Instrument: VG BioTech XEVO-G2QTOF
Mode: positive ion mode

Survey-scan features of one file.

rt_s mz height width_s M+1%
367 469.260 4.8e2 1 -
367 158.962 9.5e2 12 -
368 469.257 7.0e2 3 -
368 125.099 3.7e2 2 -
368 504.295 5.5e2 3 -
369 128.951 3.6e2 2 -
369 243.286 3.7e2 1 -
369 532.327 4.3e2 3 -
370 568.238 4.2e2 1 -
370 570.244 4.9e2 3 -
370 425.313 4.8e2 1 -
370 407.295 3.7e2 1 -
370 533.224 6.9e2 2 21
371 533.217 6.8e2 1 -
371 381.131 4.2e2 1 -
371 443.319 7.8e2 2 -
371 172.105 5.1e2 3 -
371 425.304 7.7e2 1 -
371 226.179 6.4e2 2 -
372 128.951 4.2e2 2 -
372 397.130 5.0e2 2 37
372 419.259 3.7e2 2 -
372 568.220 5.1e2 1 -
372 517.226 7.7e2 3 -
372 569.228 6.0e2 1 -
372 407.292 4.8e2 2 -
372 533.209 4.9e2 1 -
372 536.234 4.5e2 2 46
372 123.079 4.1e2 1 -
372 437.267 9.7e2 2 -
373 533.228 6.3e2 2 -
373 567.207 4.4e2 1 -
373 1023.519 5.2e2 1 44
373 569.247 4.5e2 1 -
373 549.226 4.1e2 1 -
374 158.004 5.9e2 2 -
374 607.189 3.9e2 2 -
374 453.260 9.3e2 3 -
374 437.270 7.4e2 3 -
374 453.266 9.0e2 1 -
